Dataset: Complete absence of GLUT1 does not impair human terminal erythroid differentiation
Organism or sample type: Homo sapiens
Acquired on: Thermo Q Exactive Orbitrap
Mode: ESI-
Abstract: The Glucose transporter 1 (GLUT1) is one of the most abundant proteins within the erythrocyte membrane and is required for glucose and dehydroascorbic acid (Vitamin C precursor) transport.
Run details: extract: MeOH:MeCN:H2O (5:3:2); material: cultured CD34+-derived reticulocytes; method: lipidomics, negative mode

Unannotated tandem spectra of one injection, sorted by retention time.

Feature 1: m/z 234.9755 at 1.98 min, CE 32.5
VERY STRONG [>50%]: 59.012. MEDIUM [4-15%]: 207.951. WEAK [<4%]: 148.937.

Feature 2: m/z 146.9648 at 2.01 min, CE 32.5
VERY STRONG [>50%]: 61.987.

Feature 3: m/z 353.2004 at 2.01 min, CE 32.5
VERY STRONG [>50%]: 353.201. STRONG [15-50%]: 96.959. MEDIUM [4-15%]: 283.282,279.955,273.779,96.964.

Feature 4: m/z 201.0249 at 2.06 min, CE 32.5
VERY STRONG [>50%]: 59.012. MEDIUM [4-15%]: 201.025,157.035,99.924.

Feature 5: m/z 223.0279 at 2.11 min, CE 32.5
VERY STRONG [>50%]: 223.028. MEDIUM [4-15%]: 174.909,150.986,74.989,61.987,59.012.

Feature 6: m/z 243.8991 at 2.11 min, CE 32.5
VERY STRONG [>50%]: 61.987. STRONG [15-50%]: 197.906. MEDIUM [4-15%]: 243.899,151.912,115.919.

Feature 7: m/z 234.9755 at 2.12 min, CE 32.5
VERY STRONG [>50%]: 59.012. MEDIUM [4-15%]: 207.951. WEAK [<4%]: 148.938.

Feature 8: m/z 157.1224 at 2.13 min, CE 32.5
VERY STRONG [>50%]: 157.122. STRONG [15-50%]: 113.925,59.012. MEDIUM [4-15%]: 98.938. WEAK [<4%]: 139.075,114.932,113.096,85.064.

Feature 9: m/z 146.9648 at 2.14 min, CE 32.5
VERY STRONG [>50%]: 61.987.

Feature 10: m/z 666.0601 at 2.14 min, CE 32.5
VERY STRONG [>50%]: 666.059. STRONG [15-50%]: 379.938,353.171,65.970.

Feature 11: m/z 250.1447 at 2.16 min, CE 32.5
VERY STRONG [>50%]: 250.145. MEDIUM [4-15%]: 61.987. WEAK [<4%]: 200.454,125.670,119.480,74.095,53.839.

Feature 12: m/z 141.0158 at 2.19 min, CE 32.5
VERY STRONG [>50%]: 59.012.

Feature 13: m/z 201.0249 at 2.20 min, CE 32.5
VERY STRONG [>50%]: 59.012. MEDIUM [4-15%]: 201.024,157.034,99.924. WEAK [<4%]: 159.014.

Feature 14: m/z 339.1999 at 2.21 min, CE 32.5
VERY STRONG [>50%]: 339.200. MEDIUM [4-15%]: 283.288,283.258,183.012. WEAK [<4%]: 241.011,54.033.

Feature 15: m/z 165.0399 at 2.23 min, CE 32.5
VERY STRONG [>50%]: 149.008. STRONG [15-50%]: 165.040. MEDIUM [4-15%]: 74.989. WEAK [<4%]: 91.021.

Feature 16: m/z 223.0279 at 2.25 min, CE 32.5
VERY STRONG [>50%]: 223.028. MEDIUM [4-15%]: 149.008,74.989,66.064,61.987. WEAK [<4%]: 57.982.

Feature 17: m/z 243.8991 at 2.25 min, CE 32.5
VERY STRONG [>50%]: 61.987. STRONG [15-50%]: 197.906. MEDIUM [4-15%]: 243.899,115.919. WEAK [<4%]: 158.974,151.912,100.932.

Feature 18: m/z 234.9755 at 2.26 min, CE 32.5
VERY STRONG [>50%]: 59.012. MEDIUM [4-15%]: 207.952. WEAK [<4%]: 148.938.

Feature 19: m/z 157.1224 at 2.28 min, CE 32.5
VERY STRONG [>50%]: 157.122. STRONG [15-50%]: 113.925,59.012. MEDIUM [4-15%]: 114.932,113.096,98.938. WEAK [<4%]: 139.075,105.953,97.967,89.955,89.088,87.890,57.033.

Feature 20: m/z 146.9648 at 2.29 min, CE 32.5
VERY STRONG [>50%]: 61.987.

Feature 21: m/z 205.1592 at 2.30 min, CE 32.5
VERY STRONG [>50%]: 205.159. WEAK [<4%]: 189.128.

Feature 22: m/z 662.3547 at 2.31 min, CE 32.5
VERY STRONG [>50%]: 61.987. WEAK [<4%]: 92.101.

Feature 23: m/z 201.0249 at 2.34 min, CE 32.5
VERY STRONG [>50%]: 59.012. STRONG [15-50%]: 201.025. MEDIUM [4-15%]: 159.014,157.034,99.924.

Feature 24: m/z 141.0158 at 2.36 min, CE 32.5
VERY STRONG [>50%]: 59.012.

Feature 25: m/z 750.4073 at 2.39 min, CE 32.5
VERY STRONG [>50%]: 61.987. MEDIUM [4-15%]: 529.290,311.039,304.258,120.136,92.101. WEAK [<4%]: 77.028.

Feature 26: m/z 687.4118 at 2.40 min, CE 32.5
VERY STRONG [>50%]: 247.170,190.099,59.013. STRONG [15-50%]: 599.883,554.148,333.292,271.986,270.893,123.009,92.103,81.109.

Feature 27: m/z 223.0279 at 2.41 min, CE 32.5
VERY STRONG [>50%]: 223.028. MEDIUM [4-15%]: 206.094,61.987,59.012. WEAK [<4%]: 51.028.

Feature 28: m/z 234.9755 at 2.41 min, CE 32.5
VERY STRONG [>50%]: 59.012. MEDIUM [4-15%]: 207.952,148.938.

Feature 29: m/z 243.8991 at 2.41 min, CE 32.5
VERY STRONG [>50%]: 61.987. STRONG [15-50%]: 197.906. MEDIUM [4-15%]: 243.899,115.919,92.102.

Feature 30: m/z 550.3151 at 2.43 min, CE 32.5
VERY STRONG [>50%]: 115.038. STRONG [15-50%]: 463.772,288.092,255.233,246.286,77.023,59.012.

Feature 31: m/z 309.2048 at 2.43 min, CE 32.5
VERY STRONG [>50%]: 227.201. STRONG [15-50%]: 92.102. MEDIUM [4-15%]: 205.109,201.080,176.956,83.904,59.012.

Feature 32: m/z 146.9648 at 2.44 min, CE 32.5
VERY STRONG [>50%]: 61.987.

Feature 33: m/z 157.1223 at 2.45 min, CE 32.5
VERY STRONG [>50%]: 157.122. STRONG [15-50%]: 113.925,59.012. MEDIUM [4-15%]: 98.938,92.098. WEAK [<4%]: 114.933,113.096,97.064,92.103,81.979,81.949.

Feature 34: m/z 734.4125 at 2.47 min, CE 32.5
VERY STRONG [>50%]: 61.987. MEDIUM [4-15%]: 92.101.

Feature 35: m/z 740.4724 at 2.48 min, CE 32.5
VERY STRONG [>50%]: 255.233,171.102. STRONG [15-50%]: 441.744. MEDIUM [4-15%]: 613.977,431.156,385.141,149.929,56.087.

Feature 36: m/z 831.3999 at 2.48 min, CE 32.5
VERY STRONG [>50%]: 158.974,115.919. STRONG [15-50%]: 100.932,92.100. MEDIUM [4-15%]: 612.171,58.014.

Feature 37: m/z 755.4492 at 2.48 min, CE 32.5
VERY STRONG [>50%]: 83.024. MEDIUM [4-15%]: 688.626,160.814,92.103,92.098.

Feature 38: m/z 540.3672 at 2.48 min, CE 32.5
VERY STRONG [>50%]: 466.331,78.957. STRONG [15-50%]: 377.245,168.042,59.012. MEDIUM [4-15%]: 353.398,257.736,238.260,237.119,61.020,54.945.

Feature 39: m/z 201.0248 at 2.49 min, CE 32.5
VERY STRONG [>50%]: 59.012. STRONG [15-50%]: 201.025. MEDIUM [4-15%]: 157.035,99.924.

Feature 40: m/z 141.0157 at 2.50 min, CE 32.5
VERY STRONG [>50%]: 59.012.

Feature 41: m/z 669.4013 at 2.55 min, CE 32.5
VERY STRONG [>50%]: 669.399,277.180,221.154. STRONG [15-50%]: 88.099,59.012.

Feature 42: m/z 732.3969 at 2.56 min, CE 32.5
VERY STRONG [>50%]: 61.987. STRONG [15-50%]: 488.007,92.102. MEDIUM [4-15%]: 118.027,76.897.

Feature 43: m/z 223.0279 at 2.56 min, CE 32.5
VERY STRONG [>50%]: 223.028. MEDIUM [4-15%]: 130.055,102.976,92.101,61.987,59.012.

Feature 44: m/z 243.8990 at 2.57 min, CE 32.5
VERY STRONG [>50%]: 61.987. STRONG [15-50%]: 197.906. MEDIUM [4-15%]: 243.899,115.919.

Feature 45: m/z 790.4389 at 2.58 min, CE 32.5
VERY STRONG [>50%]: 61.987. MEDIUM [4-15%]: 255.954,112.141,76.925,57.012.

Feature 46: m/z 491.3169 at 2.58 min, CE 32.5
VERY STRONG [>50%]: 491.316. STRONG [15-50%]: 447.327. MEDIUM [4-15%]: 230.081,111.856,97.867,92.101,80.007,77.106,65.011,61.904.

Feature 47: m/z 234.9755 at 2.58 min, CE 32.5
VERY STRONG [>50%]: 59.012. MEDIUM [4-15%]: 207.952. WEAK [<4%]: 148.938,131.971.

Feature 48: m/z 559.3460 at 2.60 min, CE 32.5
VERY STRONG [>50%]: 59.012. STRONG [15-50%]: 559.348,284.268,277.181,269.156,199.079,92.100. MEDIUM [4-15%]: 254.071,250.913,66.893.

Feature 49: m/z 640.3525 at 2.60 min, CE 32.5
VERY STRONG [>50%]: 61.987. STRONG [15-50%]: 92.102. MEDIUM [4-15%]: 245.723,155.203,92.097.

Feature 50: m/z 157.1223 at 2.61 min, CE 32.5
VERY STRONG [>50%]: 157.122. STRONG [15-50%]: 113.925,59.012. MEDIUM [4-15%]: 113.096,98.938,92.102. WEAK [<4%]: 139.075,132.023,131.059.

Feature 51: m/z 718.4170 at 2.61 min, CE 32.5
VERY STRONG [>50%]: 61.987.

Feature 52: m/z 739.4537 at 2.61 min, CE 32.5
VERY STRONG [>50%]: 83.024. WEAK [<4%]: 92.101.

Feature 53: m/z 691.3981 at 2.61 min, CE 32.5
VERY STRONG [>50%]: 655.421,277.181,92.101,59.012. STRONG [15-50%]: 437.253,347.223. MEDIUM [4-15%]: 680.862,628.021,237.192,235.046,191.053,110.059,52.901,50.016.

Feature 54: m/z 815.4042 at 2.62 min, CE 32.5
VERY STRONG [>50%]: 115.919. STRONG [15-50%]: 158.974,100.932,92.102. MEDIUM [4-15%]: 758.755,380.051,249.211,224.890.

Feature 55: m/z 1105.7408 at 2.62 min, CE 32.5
VERY STRONG [>50%]: 508.338,283.265,92.103. STRONG [15-50%]: 949.411,774.723,412.114,294.335,227.873,165.110.

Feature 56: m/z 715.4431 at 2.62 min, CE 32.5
VERY STRONG [>50%]: 689.544,687.538,658.784,501.997,452.837,443.040,410.387,374.170,277.181,92.103,92.098,59.012. STRONG [15-50%]: 324.115,185.111,145.915.

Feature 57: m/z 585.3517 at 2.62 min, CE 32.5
VERY STRONG [>50%]: 61.987. STRONG [15-50%]: 285.270,284.269. MEDIUM [4-15%]: 517.259,446.043,286.273,224.997,127.128,84.065.

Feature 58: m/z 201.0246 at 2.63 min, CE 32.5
VERY STRONG [>50%]: 59.012. MEDIUM [4-15%]: 201.025,157.034. WEAK [<4%]: 99.924,92.098.

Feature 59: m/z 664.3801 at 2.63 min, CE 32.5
VERY STRONG [>50%]: 444.812,390.363,283.313,259.861,233.792,141.016,59.012.

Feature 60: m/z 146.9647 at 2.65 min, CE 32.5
VERY STRONG [>50%]: 61.987.
